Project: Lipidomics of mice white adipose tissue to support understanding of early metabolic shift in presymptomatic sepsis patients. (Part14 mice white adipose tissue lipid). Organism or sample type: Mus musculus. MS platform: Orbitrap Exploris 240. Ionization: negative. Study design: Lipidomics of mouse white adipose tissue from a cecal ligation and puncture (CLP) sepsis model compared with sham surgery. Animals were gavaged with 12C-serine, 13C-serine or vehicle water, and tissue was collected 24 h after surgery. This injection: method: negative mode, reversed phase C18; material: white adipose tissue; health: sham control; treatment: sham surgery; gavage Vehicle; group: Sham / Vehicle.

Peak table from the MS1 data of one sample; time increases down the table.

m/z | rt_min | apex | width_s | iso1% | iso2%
219.845 | 13.34 | 5.6e5 | 22 | - | -
747.386 | 13.34 | 2.1e5 | 3 | - | -
749.382 | 13.34 | 2.1e5 | 3 | - | -
686.311 | 13.34 | 1.5e5 | 3 | - | -
609.557 | 13.35 | 1.1e6 | 5 | 44 | -
599.529 | 13.35 | 3.8e5 | 3 | - | -
504.134 | 13.35 | 1.7e5 | 14 | - | -
602.528 | 13.35 | 1.7e5 | 3 | - | -
677.544 | 13.36 | 6.8e5 | 4 | 47 | -
626.548 | 13.36 | 4.6e5 | 5 | 46 | -
612.557 | 13.36 | 2.6e5 | 4 | - | -
1009.644 | 13.36 | 2.4e5 | 5 | 75 | -
299.002 | 13.36 | 2.2e5 | 19 | - | -
793.615 | 13.36 | 1.8e5 | 5 | - | -
818.158 | 13.36 | 1.7e5 | 8 | - | -
1162.218 | 13.37 | 1.3e6 | 4 | 98 | -
941.657 | 13.37 | 8.8e5 | 5 | 67 | -
846.622 | 13.37 | 6.9e5 | 5 | - | -
1236.144 | 13.37 | 4.0e5 | 10 | - | -
1003.628 | 13.37 | 2.6e5 | 5 | - | -
863.641 | 13.37 | 2.4e5 | 4 | - | -
1071.613 | 13.37 | 1.9e5 | 5 | - | -
870.622 | 13.38 | 7.8e5 | 5 | 67 | 28
716.596 | 13.38 | 6.7e5 | 4 | 39 | 54
1153.188 | 13.38 | 6.3e5 | 5 | 63 | 46
1290.173 | 13.38 | 4.8e5 | 10 | 88 | 73
1152.189 | 13.38 | 4.8e5 | 4 | - | -
794.612 | 13.38 | 3.7e5 | 5 | - | -
210.950 | 13.38 | 2.6e5 | 21 | - | -
1132.134 | 13.38 | 1.9e5 | 6 | 97 | -
1170.082 | 13.38 | 1.7e5 | 3 | 106 | 108
1229.204 | 13.40 | 1.0e6 | 5 | - | -
1222.185 | 13.40 | 5.5e5 | 5 | - | -
1061.138 | 13.40 | 4.8e5 | 5 | 85 | -
1151.188 | 13.40 | 4.0e5 | 5 | - | -
953.123 | 13.40 | 3.9e5 | 5 | - | -
792.611 | 13.40 | 3.0e5 | 6 | - | -
847.658 | 13.41 | 7.1e5 | 5 | 58 | -
1063.137 | 13.41 | 6.5e5 | 5 | 70 | 45
1090.150 | 13.41 | 6.2e5 | 5 | 67 | 49
954.125 | 13.41 | 4.5e5 | 5 | 74 | 40
1181.195 | 13.41 | 3.3e5 | 8 | - | -
846.563 | 13.41 | 3.0e5 | 4 | 61 | -
802.575 | 13.41 | 2.8e5 | 5 | 68 | 44
256.955 | 13.41 | 2.5e5 | 21 | - | -
843.658 | 13.41 | 2.4e5 | 8 | - | -
512.166 | 13.41 | 1.8e5 | 14 | - | -
681.525 | 13.42 | 1.1e6 | 4 | 47 | -
1020.222 | 13.42 | 6.4e5 | 3 | 82 | 51
1019.221 | 13.42 | 6.1e5 | 3 | - | -
616.224 | 13.42 | 2.7e5 | 12 | - | -
720.613 | 13.42 | 2.2e5 | 3 | - | -
626.252 | 13.42 | 1.8e5 | 8 | - | -
743.139 | 13.43 | 6.6e5 | 3 | - | -
786.361 | 13.43 | 4.6e5 | 3 | 38 | 98
833.188 | 13.43 | 1.9e5 | 3 | - | -
1318.275 | 13.43 | 1.6e5 | 3 | - | -
613.485 | 13.44 | 5.1e5 | 3 | - | -
696.340 | 13.44 | 5.0e5 | 4 | - | -
685.447 | 13.44 | 3.5e5 | 3 | - | -
681.473 | 13.44 | 3.5e5 | 3 | - | -
796.389 | 13.44 | 1.8e5 | 3 | - | -
1249.197 | 13.44 | 1.5e5 | 3 | - | -
688.309 | 13.45 | 5.7e5 | 4 | 44 | -
672.570 | 13.45 | 5.5e5 | 3 | 60 | 42
818.627 | 13.45 | 3.0e5 | 8 | 63 | -
776.600 | 13.45 | 1.9e5 | 4 | - | -
700.589 | 13.45 | 1.8e5 | 3 | - | -
692.340 | 13.46 | 1.1e6 | 4 | 35 | 64
682.595 | 13.46 | 9.9e5 | 8 | 40 | -
708.614 | 13.46 | 6.7e5 | 4 | 37 | -
890.638 | 13.46 | 4.6e5 | 5 | - | -
1102.088 | 13.47 | 4.0e5 | 3 | 65 | -
1100.090 | 13.47 | 2.2e5 | 4 | - | -
1031.193 | 13.48 | 1.0e6 | 3 | 65 | 48
796.590 | 13.48 | 5.7e5 | 5 | 80 | -
1101.090 | 13.48 | 2.9e5 | 3 | - | -
1024.176 | 13.48 | 2.8e5 | 3 | - | -
703.548 | 13.48 | 2.2e5 | 3 | - | -
921.150 | 13.49 | 5.4e5 | 7 | - | -
864.579 | 13.49 | 3.0e5 | 3 | - | -
1131.132 | 13.49 | 1.7e5 | 11 | - | -
248.960 | 13.50 | 8.1e5 | 11 | - | -
1100.186 | 13.50 | 7.7e5 | 5 | 102 | 56
813.582 | 13.50 | 5.2e5 | 3 | - | -
1009.129 | 13.50 | 3.9e5 | 4 | 85 | 98
696.614 | 13.50 | 3.7e5 | 6 | 64 | -
508.876 | 13.50 | 3.6e5 | 6 | - | -
686.585 | 13.50 | 3.5e5 | 3 | - | -
502.137 | 13.50 | 3.0e5 | 21 | - | -
446.905 | 13.50 | 2.2e5 | 12 | - | -
1025.239 | 13.50 | 2.0e5 | 6 | - | -
522.196 | 13.50 | 1.6e5 | 7 | - | -
1214.161 | 13.50 | 1.6e5 | 14 | - | -
839.661 | 13.51 | 9.7e5 | 3 | 76 | -
634.577 | 13.51 | 8.8e5 | 3 | 38 | -
769.471 | 13.51 | 6.6e5 | 3 | 57 | -
1089.126 | 13.51 | 6.6e5 | 14 | 48 | -
461.116 | 13.51 | 5.3e5 | 4 | 35 | -
764.340 | 13.51 | 5.3e5 | 4 | - | -
780.593 | 13.51 | 5.2e5 | 3 | - | -
738.625 | 13.51 | 5.2e5 | 6 | 65 | -
714.324 | 13.51 | 5.2e5 | 5 | - | -
310.931 | 13.51 | 3.9e5 | 10 | - | -
707.488 | 13.51 | 3.7e5 | 5 | - | -
728.595 | 13.51 | 3.4e5 | 5 | - | -
576.863 | 13.51 | 3.1e5 | 4 | - | -
757.505 | 13.51 | 2.6e5 | 3 | - | -
713.609 | 13.51 | 2.5e5 | 5 | - | -
770.374 | 13.53 | 1.1e6 | 5 | 37 | 63
249.978 | 13.53 | 1.0e6 | 40 | - | -
752.640 | 13.53 | 1.0e6 | 3 | 55 | -
235.926 | 13.53 | 9.9e5 | 8 | - | -
833.188 | 13.53 | 9.7e5 | 3 | 70 | -
720.359 | 13.53 | 9.1e5 | 4 | 41 | 70
941.204 | 13.53 | 7.6e5 | 3 | 76 | 75
242.943 | 13.53 | 7.5e5 | 11 | - | -
742.612 | 13.53 | 6.9e5 | 3 | 37 | -
689.517 | 13.53 | 6.8e5 | 3 | - | -
711.463 | 13.53 | 5.6e5 | 3 | 44 | -
311.169 | 13.53 | 5.5e5 | 41 | - | -
1265.228 | 13.53 | 5.5e5 | 5 | 95 | -
759.443 | 13.53 | 5.3e5 | 3 | - | -
494.106 | 13.53 | 4.2e5 | 6 | - | -
747.135 | 13.53 | 4.0e5 | 3 | - | -
207.837 | 13.53 | 4.0e5 | 10 | - | -
421.226 | 13.53 | 3.9e5 | 6 | - | -
1025.256 | 13.53 | 3.8e5 | 5 | - | -
779.500 | 13.53 | 3.7e5 | 3 | - | -
945.201 | 13.53 | 3.3e5 | 3 | - | -
297.153 | 13.53 | 3.2e5 | 5 | - | -
215.869 | 13.53 | 3.1e5 | 12 | - | -
712.608 | 13.53 | 2.9e5 | 5 | - | -
1159.164 | 13.53 | 2.8e5 | 7 | 65 | -
1429.116 | 13.53 | 2.7e5 | 3 | - | -
729.599 | 13.53 | 2.6e5 | 5 | - | -
639.127 | 13.53 | 2.5e5 | 3 | - | -
205.988 | 13.53 | 2.5e5 | 8 | - | -
217.866 | 13.53 | 2.4e5 | 11 | - | -
507.121 | 13.53 | 2.4e5 | 3 | - | -
514.893 | 13.53 | 1.9e5 | 8 | - | -
496.103 | 13.53 | 1.9e5 | 4 | - | -
639.502 | 13.54 | 6.2e5 | 4 | 45 | -
239.950 | 13.54 | 4.3e5 | 4 | - | -
491.359 | 13.54 | 3.8e5 | 25 | - | -
205.840 | 13.54 | 3.2e5 | 11 | - | -
225.897 | 13.54 | 2.9e5 | 12 | - | -
288.936 | 13.54 | 2.7e5 | 21 | - | -
229.921 | 13.54 | 2.6e5 | 10 | - | -
684.569 | 13.54 | 2.4e5 | 5 | - | -
702.579 | 13.54 | 2.3e5 | 5 | - | -
231.918 | 13.54 | 2.2e5 | 8 | - | -
255.822 | 13.54 | 1.9e5 | 8 | - | -
257.819 | 13.54 | 1.8e5 | 3 | - | -
796.547 | 13.55 | 1.1e6 | 4 | 40 | -
221.025 | 13.55 | 5.5e5 | 20 | - | -
694.598 | 13.55 | 4.2e5 | 3 | 55 | -
758.569 | 13.55 | 4.1e5 | 5 | - | -
864.533 | 13.55 | 4.0e5 | 3 | - | -
686.330 | 13.55 | 3.7e5 | 3 | - | -
504.135 | 13.55 | 2.7e5 | 3 | - | -
724.605 | 13.55 | 2.5e5 | 3 | - | -
1235.144 | 13.55 | 2.5e5 | 4 | - | -
1157.172 | 13.55 | 2.4e5 | 14 | 91 | -
786.517 | 13.55 | 2.4e5 | 3 | - | -
265.148 | 13.55 | 2.3e5 | 5 | - | -
371.900 | 13.55 | 1.9e5 | 18 | - | -
1119.144 | 13.56 | 1.3e6 | 3 | - | -
1138.202 | 13.56 | 7.7e5 | 3 | - | -
950.165 | 13.56 | 5.4e5 | 5 | - | -
949.163 | 13.56 | 5.2e5 | 6 | - | -
699.586 | 13.56 | 4.9e5 | 5 | 53 | -
1111.117 | 13.56 | 4.5e5 | 2 | - | -
776.602 | 13.56 | 4.5e5 | 3 | - | -
1110.117 | 13.56 | 4.0e5 | 8 | - | -
1039.206 | 13.56 | 3.9e5 | 7 | 59 | -
858.517 | 13.56 | 2.1e5 | 3 | - | -
1146.095 | 13.56 | 1.8e5 | 9 | - | -
1003.169 | 13.57 | 8.8e5 | 3 | - | -
1001.171 | 13.57 | 8.6e5 | 3 | - | -
807.103 | 13.57 | 5.2e5 | 3 | - | -
1071.168 | 13.57 | 5.0e5 | 4 | - | -
922.150 | 13.57 | 3.9e5 | 7 | - | -
1074.165 | 13.57 | 2.9e5 | 8 | - | -
778.575 | 13.59 | 9.6e5 | 4 | 52 | -
847.646 | 13.59 | 7.0e5 | 3 | - | -
993.649 | 13.59 | 6.3e5 | 5 | 65 | -
987.632 | 13.59 | 4.9e5 | 4 | - | -
1002.597 | 13.59 | 3.7e5 | 3 | - | -
1152.190 | 13.59 | 2.6e5 | 7 | - | -
1278.206 | 13.59 | 2.6e5 | 5 | - | -
203.074 | 13.60 | 6.4e5 | 5 | - | -
875.681 | 13.60 | 6.0e5 | 5 | 67 | -
1325.191 | 13.60 | 4.5e5 | 5 | 79 | 60
1312.161 | 13.60 | 3.6e5 | 5 | 92 | -
1055.621 | 13.60 | 2.8e5 | 5 | - | -
1199.287 | 13.61 | 1.2e6 | 3 | 110 | 103
877.214 | 13.61 | 9.6e5 | 3 | 80 | 62
660.593 | 13.61 | 8.2e5 | 5 | 45 | -
872.682 | 13.61 | 8.1e5 | 3 | - | -
1287.274 | 13.61 | 4.5e5 | 3 | 83 | -
201.071 | 13.61 | 3.5e5 | 7 | - | -
227.492 | 13.61 | 3.2e5 | 7 | - | -
915.631 | 13.61 | 2.8e5 | 7 | - | -
1301.168 | 13.61 | 2.5e5 | 3 | - | -
848.649 | 13.62 | 3.5e5 | 6 | - | -
1324.189 | 13.62 | 3.4e5 | 5 | - | -
1252.147 | 13.63 | 1.3e6 | 7 | 110 | -
593.122 | 13.63 | 1.2e6 | 5 | - | -
905.228 | 13.63 | 1.1e6 | 5 | - | -
1229.209 | 13.63 | 7.9e5 | 10 | 87 | 95
899.646 | 13.63 | 6.8e5 | 4 | 72 | -
1019.221 | 13.63 | 5.9e5 | 3 | - | -
1314.158 | 13.63 | 5.5e5 | 5 | - | -
862.185 | 13.63 | 4.5e5 | 3 | - | -
863.184 | 13.63 | 4.4e5 | 3 | - | -
1270.214 | 13.63 | 3.6e5 | 2 | - | -
1291.165 | 13.63 | 3.4e5 | 2 | - | -
937.109 | 13.63 | 3.1e5 | 6 | - | -
1090.124 | 13.63 | 3.0e5 | 3 | - | -
821.630 | 13.63 | 2.9e5 | 3 | - | -
902.610 | 13.63 | 2.6e5 | 5 | - | -
1099.271 | 13.63 | 2.4e5 | 21 | 95 | -
754.575 | 13.64 | 7.3e5 | 7 | 38 | -
723.589 | 13.64 | 7.1e5 | 7 | - | -
774.586 | 13.64 | 6.4e5 | 7 | 67 | -
861.184 | 13.64 | 5.1e5 | 3 | - | -
595.121 | 13.64 | 4.2e5 | 3 | - | -
639.127 | 13.64 | 3.3e5 | 3 | - | -
891.195 | 13.64 | 2.8e5 | 2 | - | -
730.574 | 13.64 | 2.1e5 | 3 | - | -
1099.194 | 13.66 | 8.7e5 | 6 | - | -
726.625 | 13.66 | 8.3e5 | 5 | 56 | -
1097.200 | 13.66 | 6.7e5 | 5 | 107 | -
1031.158 | 13.66 | 4.8e5 | 8 | - | -
795.487 | 13.66 | 2.1e5 | 5 | - | -
657.512 | 13.66 | 1.7e5 | 3 | - | -
1392.292 | 13.66 | 1.6e5 | 8 | - | -
870.667 | 13.67 | 4.9e5 | 4 | 63 | -
748.609 | 13.67 | 4.3e5 | 3 | 49 | -
730.338 | 13.67 | 3.6e5 | 3 | - | -
716.596 | 13.67 | 3.4e5 | 4 | 60 | -
738.371 | 13.67 | 3.0e5 | 3 | - | -
729.473 | 13.67 | 2.9e5 | 3 | - | -
738.580 | 13.67 | 2.0e5 | 4 | - | -
794.612 | 13.67 | 1.8e5 | 4 | - | -
1228.223 | 13.68 | 5.4e5 | 3 | - | -
1227.226 | 13.68 | 4.4e5 | 3 | - | -
912.638 | 13.68 | 3.8e5 | 3 | 66 | -
836.625 | 13.68 | 2.7e5 | 6 | - | -
816.598 | 13.68 | 1.6e5 | 3 | - | -
860.638 | 13.69 | 8.6e5 | 7 | 65 | 30
887.686 | 13.69 | 4.7e5 | 5 | 79 | 31
1370.149 | 13.69 | 2.8e5 | 6 | - | -
870.622 | 13.69 | 2.6e5 | 4 | 54 | -
954.640 | 13.69 | 2.4e5 | 4 | - | -
493.242 | 13.69 | 2.3e5 | 15 | - | -
928.624 | 13.69 | 1.9e5 | 5 | - | -
980.626 | 13.69 | 1.8e5 | 3 | - | -
1482.143 | 13.69 | 1.6e5 | 12 | 94 | 71
886.653 | 13.70 | 1.1e6 | 5 | 28 | -
1277.099 | 13.70 | 1.1e6 | 5 | 126 | -
844.605 | 13.70 | 6.8e5 | 6 | 50 | -
755.488 | 13.70 | 2.1e5 | 3 | - | -
684.607 | 13.70 | 1.7e5 | 12 | - | -
754.356 | 13.71 | 6.1e5 | 4 | 29 | 82
683.528 | 13.71 | 2.6e5 | 3 | - | -
764.386 | 13.71 | 2.4e5 | 4 | 61 | 80
371.065 | 13.71 | 1.6e5 | 14 | - | -
219.845 | 13.72 | 4.4e5 | 15 | - | -
740.640 | 13.72 | 3.6e5 | 4 | 54 | -
1009.130 | 13.72 | 2.9e5 | 14 | 100 | -
239.949 | 13.72 | 2.1e5 | 16 | - | -
256.955 | 13.72 | 1.8e5 | 16 | - | -
861.672 | 13.73 | 4.3e5 | 4 | 59 | -
1206.063 | 13.73 | 3.7e5 | 5 | 104 | 62
1076.115 | 13.73 | 3.7e5 | 3 | 69 | 59
936.669 | 13.73 | 3.2e5 | 5 | 55 | -
1205.061 | 13.73 | 3.0e5 | 5 | - | -
1074.114 | 13.73 | 2.3e5 | 3 | 84 | -
730.612 | 13.73 | 2.0e5 | 3 | - | -
1251.067 | 13.73 | 1.7e5 | 5 | 114 | -
205.840 | 13.74 | 2.9e5 | 14 | - | -
1084.147 | 13.74 | 2.8e5 | 3 | - | -
875.686 | 13.74 | 2.4e5 | 7 | 60 | -
1295.111 | 13.74 | 2.3e5 | 5 | 111 | 96
1086.219 | 13.74 | 2.0e5 | 5 | 83 | 62
846.608 | 13.74 | 1.8e5 | 7 | - | -
1065.222 | 13.74 | 1.6e5 | 3 | 71 | 88
910.653 | 13.75 | 5.6e5 | 5 | 56 | -
968.229 | 13.75 | 4.6e5 | 4 | 93 | 97
215.868 | 13.75 | 2.3e5 | 14 | - | -
371.900 | 13.75 | 2.0e5 | 16 | - | -
1190.226 | 13.75 | 1.9e5 | 5 | 59 | -
1338.066 | 13.75 | 1.8e5 | 7 | 99 | -
1085.218 | 13.75 | 1.8e5 | 4 | - | -
780.372 | 13.76 | 7.6e5 | 4 | 49 | 97
941.205 | 13.76 | 7.1e5 | 4 | 86 | 108
521.082 | 13.76 | 4.3e5 | 5 | - | -
862.184 | 13.76 | 3.9e5 | 4 | 76 | -
790.401 | 13.76 | 3.6e5 | 4 | 60 | 69
784.366 | 13.76 | 2.9e5 | 5 | 40 | -
1427.119 | 13.76 | 2.6e5 | 7 | 104 | -
781.506 | 13.76 | 2.5e5 | 4 | 64 | -
715.573 | 13.76 | 2.2e5 | 4 | - | -
752.640 | 13.76 | 2.2e5 | 4 | 72 | -
421.226 | 13.76 | 2.1e5 | 15 | - | -
523.081 | 13.76 | 2.1e5 | 3 | - | -
225.897 | 13.76 | 2.1e5 | 14 | - | -
1026.250 | 13.76 | 2.0e5 | 5 | 81 | 81
1194.097 | 13.76 | 1.8e5 | 4 | - | -
661.109 | 13.76 | 1.8e5 | 3 | - | -
299.002 | 13.76 | 1.6e5 | 16 | - | -
205.988 | 13.76 | 1.6e5 | 16 | - | -
1074.168 | 13.76 | 1.6e5 | 3 | - | -
294.953 | 13.76 | 1.6e5 | 16 | - | -
978.231 | 13.76 | 1.6e5 | 3 | - | -
656.584 | 13.78 | 4.9e5 | 3 | 42 | -
221.025 | 13.78 | 4.1e5 | 16 | - | -
861.183 | 13.78 | 3.6e5 | 5 | - | -
522.083 | 13.78 | 2.5e5 | 4 | - | -
709.543 | 13.78 | 2.2e5 | 4 | 59 | -
1191.097 | 13.78 | 2.1e5 | 5 | - | -
672.570 | 13.79 | 7.4e5 | 7 | 62 | 41
686.585 | 13.79 | 5.4e5 | 3 | - | -
1153.198 | 13.79 | 3.5e5 | 6 | 85 | 75
1009.706 | 13.79 | 3.4e5 | 4 | 74 | -
646.554 | 13.79 | 2.5e5 | 3 | 45 | -
1431.121 | 13.79 | 2.4e5 | 14 | - | -
1203.280 | 13.79 | 2.0e5 | 4 | 117 | 109
508.876 | 13.79 | 1.9e5 | 12 | - | -
949.163 | 13.80 | 1.2e6 | 5 | 83 | 86
1039.214 | 13.80 | 7.8e5 | 5 | 94 | 93
697.616 | 13.80 | 5.5e5 | 5 | - | -
877.126 | 13.80 | 3.8e5 | 3 | 72 | 76
207.837 | 13.80 | 3.3e5 | 14 | - | -
492.109 | 13.80 | 2.8e5 | 14 | - | -
261.892 | 13.80 | 2.4e5 | 15 | - | -
912.669 | 13.80 | 2.4e5 | 7 | - | -
229.921 | 13.80 | 2.1e5 | 14 | - | -
724.571 | 13.80 | 1.6e5 | 4 | - | -
700.601 | 13.81 | 1.3e6 | 3 | 45 | 40
1323.104 | 13.81 | 3.0e5 | 4 | 109 | 106
753.513 | 13.81 | 2.3e5 | 3 | - | -
871.667 | 13.81 | 1.9e5 | 5 | - | -
616.224 | 13.81 | 1.8e5 | 10 | - | -
778.616 | 13.82 | 9.1e5 | 3 | 45 | -
727.622 | 13.82 | 7.6e5 | 5 | 47 | -
844.646 | 13.82 | 5.4e5 | 4 | 53 | 38
638.573 | 13.82 | 5.4e5 | 4 | 47 | -
922.658 | 13.82 | 4.3e5 | 4 | 67 | -
939.641 | 13.82 | 3.2e5 | 3 | 60 | 42
724.609 | 13.82 | 2.9e5 | 3 | - | -
706.559 | 13.82 | 2.2e5 | 3 | - | -
628.544 | 13.82 | 2.0e5 | 4 | - | -
655.562 | 13.82 | 2.0e5 | 3 | - | -
502.137 | 13.82 | 1.8e5 | 16 | - | -
927.677 | 13.82 | 1.7e5 | 6 | - | -
1432.126 | 13.82 | 1.7e5 | 13 | 56 | -
859.690 | 13.83 | 9.5e5 | 5 | 60 | -
773.457 | 13.83 | 7.7e5 | 4 | 53 | 75
750.586 | 13.83 | 7.6e5 | 6 | 51 | -
783.486 | 13.83 | 7.4e5 | 4 | 57 | 38
793.516 | 13.83 | 6.3e5 | 4 | 48 | -
1101.257 | 13.83 | 5.7e5 | 4 | 75 | 73
707.575 | 13.83 | 5.6e5 | 3 | 35 | -
949.670 | 13.83 | 4.9e5 | 3 | 56 | 30
1171.238 | 13.83 | 4.5e5 | 3 | 57 | -
809.435 | 13.83 | 4.1e5 | 3 | 41 | 91
567.088 | 13.83 | 3.9e5 | 4 | 49 | 33
803.105 | 13.83 | 3.3e5 | 4 | 64 | 55
1010.131 | 13.83 | 3.3e5 | 4 | 96 | -
494.106 | 13.83 | 3.1e5 | 13 | - | -
870.621 | 13.83 | 2.7e5 | 5 | - | -
895.154 | 13.83 | 1.9e5 | 2 | - | -
828.656 | 13.84 | 1.3e6 | 5 | 54 | 21
1146.095 | 13.84 | 8.2e5 | 4 | 99 | 68
736.570 | 13.84 | 8.0e5 | 4 | 52 | -
658.554 | 13.84 | 7.1e5 | 3 | 46 | 40
1145.095 | 13.84 | 6.8e5 | 9 | - | -
1249.215 | 13.84 | 6.1e5 | 6 | 66 | 49
461.116 | 13.84 | 4.1e5 | 4 | 47 | -
798.601 | 13.84 | 3.9e5 | 5 | 51 | -
808.577 | 13.84 | 3.1e5 | 3 | 65 | -
1269.225 | 13.84 | 3.0e5 | 25 | - | -
622.577 | 13.84 | 3.0e5 | 3 | - | -
893.154 | 13.84 | 2.6e5 | 4 | - | -
794.612 | 13.84 | 2.6e5 | 4 | - | -
1057.043 | 13.84 | 2.6e5 | 4 | - | -
1192.097 | 13.84 | 2.6e5 | 8 | 108 | -
1056.046 | 13.84 | 2.4e5 | 4 | - | -
263.889 | 13.84 | 2.0e5 | 13 | - | -
820.628 | 13.84 | 1.8e5 | 4 | 52 | -
776.602 | 13.85 | 1.1e6 | 5 | 52 | -
1267.226 | 13.85 | 5.4e5 | 36 | - | -
1247.217 | 13.85 | 4.3e5 | 6 | 106 | -
896.642 | 13.85 | 2.9e5 | 4 | 63 | -
772.585 | 13.85 | 2.7e5 | 6 | 39 | -
716.596 | 13.85 | 2.2e5 | 5 | 59 | -
1163.216 | 13.85 | 2.1e5 | 4 | 59 | -
